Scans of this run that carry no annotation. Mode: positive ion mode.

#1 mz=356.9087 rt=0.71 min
90.9771/100 220.9342/82 288.9215/41 106.9509/7

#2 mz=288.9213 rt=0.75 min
90.9771/100 220.9344/37 140.0682/19 87.9775/9

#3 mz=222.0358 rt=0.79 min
199.0199/100 189.0355/87 171.0250/48 217.0304/37 87.0446/27 204.1228/17 181.0094/13 186.0759/6 204.0865/5

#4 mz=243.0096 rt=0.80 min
90.9771/100 197.0045/55 175.0576/25 86.0605/4

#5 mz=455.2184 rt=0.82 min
455.2171/100 158.0983/68 373.2146/40 87.0447/18 200.1096/6 197.0044/4 287.1762/3 181.0098/3 218.9882/3

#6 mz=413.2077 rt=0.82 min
413.2077/100 158.0981/39 331.2037/36 180.0800/11 87.0445/11 256.1152/10 300.9639/8 80.9484/8 156.9985/6 174.1135/6 181.0099/5 331.1688/4 234.1334/3 175.0582/3

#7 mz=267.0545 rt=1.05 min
203.0792/100 267.0570/43 135.0552/33 215.9954/15 135.0168/15 244.0042/8 195.1020/7 234.0052/7 82.9457/7 204.0874/6 225.9934/6 202.9751/5 137.0465/5 155.0316/4

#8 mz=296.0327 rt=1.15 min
229.0268/100 273.0165/89 211.0163/54 255.0060/49 227.0110/36 245.0217/24 125.0712/7 197.0007/5

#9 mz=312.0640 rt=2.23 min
289.0478/100 245.0581/76 227.0475/32 243.0427/25 271.0369/23 261.0521/15 241.0270/15 306.1473/8 200.9957/6 306.1123/5 173.0007/5

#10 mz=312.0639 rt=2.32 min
289.0479/100 245.0582/66 227.0474/29 271.0372/26 243.0429/24 261.0527/17 241.0273/11 173.0006/4

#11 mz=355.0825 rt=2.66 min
253.9981/100 314.0563/16 90.9771/15 272.0081/13 210.0082/11 332.0664/10 296.0448/9 226.0033/7

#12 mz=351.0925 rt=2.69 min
305.0868/100 283.1051/99 90.9771/92 199.0450/16 306.1573/7 306.1270/6 306.0965/5

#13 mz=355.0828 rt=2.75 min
253.9983/100 272.0087/17 314.0551/16 296.0453/14 210.0086/9 332.0668/9 226.0035/6 90.9773/6 228.0195/5 169.9895/4

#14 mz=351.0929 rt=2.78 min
90.9771/100 283.1049/72 305.0862/71 199.0453/16 287.0920/6

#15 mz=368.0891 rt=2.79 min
327.0630/100 345.0742/66 301.0843/46 299.0653/46 283.0731/39 281.0583/16 299.0888/9 243.0060/8 114.0919/8 309.0545/8 297.0532/7 327.0998/7 317.0782/6 197.0025/6

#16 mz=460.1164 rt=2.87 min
419.0894/100 437.1000/40 121.0285/25 401.0783/10 299.0682/8 393.1091/7 281.0585/6 375.0998/4

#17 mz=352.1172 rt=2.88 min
329.1016/100 301.1068/58 84.9602/33 347.1123/23 311.0910/22 283.0960/16 319.1177/12

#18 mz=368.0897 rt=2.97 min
327.0632/100 299.0683/64 345.0737/60 301.0843/42 283.0733/33 281.0570/10 297.0529/9 317.0791/8 257.0215/5 304.0651/5 211.0158/5

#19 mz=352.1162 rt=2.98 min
329.1018/100 301.1067/71 84.9602/33 311.0917/29 283.0953/24 306.1322/23 347.1130/16 319.1172/15 288.0946/9 352.1167/6 202.0840/6 232.1185/5

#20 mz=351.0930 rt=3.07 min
283.1050/100 90.9771/69 305.0875/42 305.1266/20 287.0903/18 84.9602/6 259.0970/4

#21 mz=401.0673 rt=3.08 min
314.0345/100 378.0506/96 360.0404/82 332.0467/39 316.0139/31 286.0393/28 318.0297/27 304.0503/15 289.0255/10 288.0188/9 240.9907/8 304.0140/8 179.9868/7 239.9825/7

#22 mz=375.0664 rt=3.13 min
306.0480/100 352.0511/98 314.0342/60 318.0291/47 304.0501/36 290.0127/33 286.0391/28 289.0263/23 334.0394/21 240.9903/17 214.9910/13 375.0684/13 306.0827/11 336.0403/10

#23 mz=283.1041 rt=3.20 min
283.1071/100 91.0550/15 185.1286/10 265.1382/7 99.0447/7 129.0554/6 222.0293/6 188.0704/6 83.0499/5 145.0746/4 87.0448/4

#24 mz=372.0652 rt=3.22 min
98.9845/100 174.9922/33 251.0000/21 327.0065/11 306.0422/5 306.0692/5 306.0110/5

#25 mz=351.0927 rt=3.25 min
90.9771/100 283.1051/81 305.0872/31

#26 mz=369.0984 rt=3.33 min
253.9983/100 210.0084/13 272.0090/12 328.0715/11 226.0034/9 90.9772/7 228.0189/6 346.0812/5 87.0445/5

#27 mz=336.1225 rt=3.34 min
313.1068/100 86.0970/53 84.9602/53 285.1120/33 331.1174/32 303.1227/15 295.0945/10 267.0992/7 102.9710/5 89.0602/4

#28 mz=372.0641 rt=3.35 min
98.9846/100 174.9921/40 250.9998/22 154.0735/14 255.0012/11 349.0798/11 155.0772/10 331.0707/8 327.0079/7 253.9975/6

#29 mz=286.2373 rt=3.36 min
218.0762/100 268.1155/44 245.1288/32 223.1695/16 120.0808/15 187.1483/10 153.9572/7 95.0864/5 281.8899/5

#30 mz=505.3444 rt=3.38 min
358.2546/100 505.3444/30 313.1067/10 161.0959/9 175.1114/9 189.1269/5

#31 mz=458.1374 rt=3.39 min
283.0733/100 301.0844/97 417.1104/49 281.0576/13 371.1036/12 324.0992/7 227.0107/7 306.0209/7 306.0497/6 197.0188/6 219.0004/5 333.0528/5 224.9949/4 245.0216/4

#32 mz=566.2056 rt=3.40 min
253.9985/100 356.0665/97 538.2064/26 310.0604/22 328.0706/21 282.0656/18 329.0784/17 272.0086/13 226.0041/12 296.0438/11 210.0094/10 510.2091/10 492.2006/9 474.1902/8

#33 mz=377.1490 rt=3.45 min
313.1067/100 331.1172/27 84.9602/27 285.1118/20 295.0959/11 303.1223/9 267.1015/5

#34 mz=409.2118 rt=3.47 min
216.0993/100 363.1685/58 305.1262/12 247.0850/10

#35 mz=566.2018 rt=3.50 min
253.9981/100 356.0662/70 124.0759/14 226.0028/14 474.1916/14 538.2090/14 272.0088/13 310.0608/13 328.0708/12 282.0655/12 167.1302/10 267.0058/9 510.2123/8 210.0080/8

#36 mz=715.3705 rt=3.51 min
313.1068/100 331.1175/28 285.1119/16 505.2332/15 84.9602/14 295.0956/9 303.1232/7

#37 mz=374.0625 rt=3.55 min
98.9845/100 174.9921/29 252.9969/15 176.9891/13 329.0052/9 251.0000/8 253.9993/6

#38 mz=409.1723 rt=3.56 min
363.1686/100 305.1267/21 247.0850/15 189.0431/4 287.1165/4

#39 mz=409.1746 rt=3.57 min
363.1686/100 305.1267/23 247.0852/14 207.0537/5 189.0433/4

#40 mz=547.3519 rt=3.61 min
358.2547/100 547.3541/17 175.1116/11 161.0961/10 245.1895/6 189.1278/4

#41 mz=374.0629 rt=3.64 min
98.9846/100 174.9921/28 252.9970/16 176.9891/14 329.0046/9 250.9996/8

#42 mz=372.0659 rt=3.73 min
98.9846/100 174.9921/38 251.0000/22 327.0077/10

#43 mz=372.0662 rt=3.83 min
98.9846/100 174.9922/36 251.0000/26 303.0917/9 327.0064/9 212.9591/6

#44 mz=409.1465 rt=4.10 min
409.1468/100 239.0468/36 164.9996/30 327.0313/18 238.0436/15 166.0025/15 251.0185/14 250.0161/12 91.0547/11 309.0205/9 283.0369/9 173.0786/6 232.0049/6 208.9897/5

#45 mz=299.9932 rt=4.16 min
258.9662/100 149.0233/38 276.9769/33 265.1071/18 207.0660/11 236.0001/5 254.0810/5 191.9963/4 237.1485/4 299.9926/4

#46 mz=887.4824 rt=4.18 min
887.4831/100 493.2621/84 435.2207/25 551.2999/18 475.2519/17 417.2080/12 775.5797/5 317.1551/5 94.0157/5 297.2001/5 148.9002/5 306.0916/5 158.0859/5 219.9907/5

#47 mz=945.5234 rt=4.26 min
945.5231/100 493.2624/35 551.3018/20 475.2537/10 435.2222/8 271.1533/4 533.2944/3 658.4033/3 196.0480/2 661.1978/2 75.8962/2

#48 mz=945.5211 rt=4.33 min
945.5233/100 493.2615/40 551.3033/22 475.2510/12 435.2208/9 533.2962/4 271.1525/4 417.2113/2 283.1148/2 341.1575/2 929.8387/2 916.5643/2 317.1581/2 399.2001/2

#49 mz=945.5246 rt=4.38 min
945.5228/100 493.2615/51 551.3029/33 435.2200/14 475.2518/11 533.2954/8 609.3508/5 417.2087/4 317.1582/3 243.1207/3 283.1154/2 428.3452/2 624.5300/2 445.9676/2

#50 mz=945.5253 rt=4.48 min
945.5233/100 551.3035/55 493.2612/48 475.2515/17 609.3458/12 533.2963/7 435.2212/7 417.2108/5 875.4690/3 493.3258/3 334.7292/3 110.1002/3

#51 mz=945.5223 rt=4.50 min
945.5230/100 551.3038/78 493.2610/54 609.3478/20 475.2522/16 435.2213/12 533.2910/10 282.7567/6 317.1572/6 840.5757/6 438.7142/5 255.7355/5 527.9133/5 417.2073/4

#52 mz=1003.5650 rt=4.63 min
1003.5652/100 551.3042/54 493.2610/38 609.3461/25 533.2935/11 475.2527/9 435.2202/4 317.1584/4 271.1530/4 551.3851/4 591.3342/3 889.6693/3

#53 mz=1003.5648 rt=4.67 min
1003.5646/100 551.3036/59 493.2613/37 609.3459/33 475.2531/10 533.2961/7 591.3370/4 227.0887/4 417.2091/4 392.2841/3 775.0507/3 115.1212/3

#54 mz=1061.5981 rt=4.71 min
1061.6083/100 551.3034/48 609.3436/27 493.2614/24 533.2928/12 591.3319/11 205.9051/6 272.7964/6 875.2174/6 826.0419/5 91.9198/5 525.5724/5 436.5244/5

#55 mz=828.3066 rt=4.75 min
102.0917/100 828.3065/20 149.0232/10 193.0494/10 89.0603/5

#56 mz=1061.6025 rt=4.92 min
1061.6028/100 551.3037/56 609.3467/43 493.2621/25 533.2930/20 667.3826/19 591.3353/13 475.2510/12 405.1342/8 257.1360/7 662.8290/6 243.1207/6 408.8983/6 210.0319/6

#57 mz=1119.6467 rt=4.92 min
1119.6486/100 551.3052/52 609.3432/33 493.2596/18 667.3838/15 533.2941/12 591.3342/11 987.1988/8 271.1528/8 457.2383/7 997.1559/7 357.1805/7 104.0702/5

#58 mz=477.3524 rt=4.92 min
372.2705/100 477.3516/60 161.0960/10 234.1295/9 175.1116/7 274.1606/6

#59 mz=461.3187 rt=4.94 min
358.2548/100 461.3198/24 175.1116/12 161.0959/8

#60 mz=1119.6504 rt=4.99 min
1119.6500/100 609.3445/48 551.3018/47 667.3873/17 493.2621/9 591.3339/7 301.1632/7 982.4288/6 353.1878/6 921.6896/6 348.3947/5 280.8013/5 282.0156/5 533.3022/5

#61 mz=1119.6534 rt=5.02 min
1119.6494/100 609.3438/51 551.3030/37 667.3813/21 591.3336/15 493.2620/13 305.9547/10 533.2911/8 305.9819/8 306.0092/7 860.7492/6 676.8707/6 227.0902/5 475.2513/5

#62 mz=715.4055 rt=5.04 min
349.1457/100 385.1667/75 367.1561/37 331.1352/27 386.1703/6 240.0806/4 350.1505/4

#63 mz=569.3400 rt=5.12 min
358.2549/100 569.3369/90 175.1118/11 487.3332/8 167.0701/6 161.0960/6

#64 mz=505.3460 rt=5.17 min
358.2548/100 161.0959/16 245.1898/12 234.1293/8 175.1117/7 189.1273/6 147.0803/4

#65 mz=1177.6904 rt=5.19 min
1177.6906/100 609.3438/42 551.3018/39 667.3875/27 149.0236/22 725.4254/10 329.1948/9 493.2594/8 533.2952/8 591.3318/8 649.3755/7 383.2034/6 257.1360/6 301.1605/6

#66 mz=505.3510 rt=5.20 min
358.2547/100 505.3442/28 161.0960/13 245.1897/10 175.1116/9 189.1273/7 234.1292/6

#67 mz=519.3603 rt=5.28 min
372.2704/100 519.3613/42 234.1294/14 161.0960/11 259.2054/9 175.1115/6 189.1273/5 358.2547/5 203.1430/5 274.1606/4

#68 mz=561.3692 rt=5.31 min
372.2707/100 414.2610/20 561.3709/19 161.0959/17 175.1116/11 274.1606/11

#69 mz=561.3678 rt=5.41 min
372.2624/100 561.3708/23 161.0959/15 234.1294/13 456.2716/12 175.1116/10 189.1273/7 259.2052/6 274.1606/6 203.1428/5 147.0803/4

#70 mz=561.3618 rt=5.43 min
372.2486/100 456.2714/14 161.0958/9 234.1292/9 175.1115/7 189.1272/5

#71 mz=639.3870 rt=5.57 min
392.2794/100 161.0960/55 175.1117/41 492.2946/33 450.2845/26 189.1273/20 147.0804/15 245.1898/14 434.2897/12 105.0702/5 246.0974/5 203.1430/5

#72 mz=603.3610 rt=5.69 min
414.2611/100 456.2715/38 175.1116/10 332.2578/7 161.0959/6

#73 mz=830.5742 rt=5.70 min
353.2471/100 389.2682/61 335.2368/44 371.2576/42 407.2785/22 424.3049/20 271.1689/18 317.2261/11 245.1539/10 253.1579/8 243.1365/5 285.1857/5 235.1483/4 297.1851/4

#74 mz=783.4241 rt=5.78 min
358.2548/100 161.0960/16 783.4229/13 175.1116/12 189.1272/8 245.1898/6 357.2581/5 147.0802/4

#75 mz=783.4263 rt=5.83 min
358.2549/100 161.0960/14 783.4227/13 175.1118/10 189.1273/9 245.1900/7 357.2581/5 147.0804/4

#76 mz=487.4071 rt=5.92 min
358.2548/100 487.4066/94 161.0960/12 175.1116/11 189.1273/8 245.1895/6

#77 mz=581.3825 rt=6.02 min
392.2791/100 434.2899/43 161.0960/41 175.1117/32 189.1273/17 147.0804/16 245.1897/10 87.0446/4

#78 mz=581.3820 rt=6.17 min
392.2791/100 161.0959/46 434.2897/43 175.1116/35 189.1272/19 245.1897/12 147.0802/12 203.1429/4 87.0446/4

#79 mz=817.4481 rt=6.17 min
392.2791/100 161.0959/44 175.1116/31 670.3581/25 189.1272/17 147.0803/14 245.1897/10 87.0445/6 203.1429/5

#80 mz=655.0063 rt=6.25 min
98.9845/100 174.9920/31 250.9998/15 252.9968/7 176.9888/6

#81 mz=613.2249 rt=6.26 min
98.9846/100 174.9921/38 251.0000/26 327.0077/9 191.1793/7

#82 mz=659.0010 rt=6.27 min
98.9845/100 174.9921/18 176.9890/17 252.9968/12 250.9998/4

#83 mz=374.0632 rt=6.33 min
98.9846/100 174.9921/24 252.9969/13 176.9889/13 329.0046/9 356.2661/8 250.9998/7

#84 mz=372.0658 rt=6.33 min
98.9846/100 174.9921/29 250.9998/14 176.9889/6 327.0076/5

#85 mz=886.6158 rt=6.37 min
392.2792/100 592.4356/63 161.0960/19 87.0446/18 175.1116/18 348.2529/11 189.1273/10 245.1899/8 147.0804/6 739.5234/6 407.2942/5 346.2379/5 491.3881/4

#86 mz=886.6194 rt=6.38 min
392.2792/100 592.4355/62 175.1115/18 161.0960/18 87.0445/18 348.2528/12 189.1272/11 245.1899/7 434.2893/6 335.2578/6 407.2940/6 147.0803/5 739.5251/5

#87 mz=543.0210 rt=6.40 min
139.0154/100 98.9845/18 215.0233/13 217.0202/4

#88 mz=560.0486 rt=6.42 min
139.0153/100 215.0231/18 98.9845/14 217.0201/6 291.0309/5 293.0280/5

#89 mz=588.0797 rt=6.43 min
139.0154/100 215.0233/19 98.9845/13 291.0312/7 217.0202/6 293.0283/6 459.3253/5

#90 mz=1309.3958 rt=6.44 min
365.1202/100 1309.3905/46 149.0234/40 347.1098/38 601.1893/31 129.0522/26 193.0492/25 583.1786/19 277.0684/18 89.0602/12 150.0270/8 194.0525/7 819.2360/6 513.1379/6

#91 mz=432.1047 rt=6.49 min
98.9846/100 174.9921/33 252.9969/26 176.9890/16 250.9999/12 135.0572/9 387.0471/8 121.1014/4 81.0705/4 137.0538/4 278.2190/4

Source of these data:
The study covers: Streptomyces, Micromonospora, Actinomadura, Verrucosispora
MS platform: Q Exactive
Preparation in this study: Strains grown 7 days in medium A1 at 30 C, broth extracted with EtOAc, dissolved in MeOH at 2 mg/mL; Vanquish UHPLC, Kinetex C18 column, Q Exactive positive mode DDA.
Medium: medium A1
Extract: ethyl acetate
Time: 7 days
Strain: PTE-013
Material: bacterial culture crude extract
Method: Q Exactive, C18, positive mode
Study: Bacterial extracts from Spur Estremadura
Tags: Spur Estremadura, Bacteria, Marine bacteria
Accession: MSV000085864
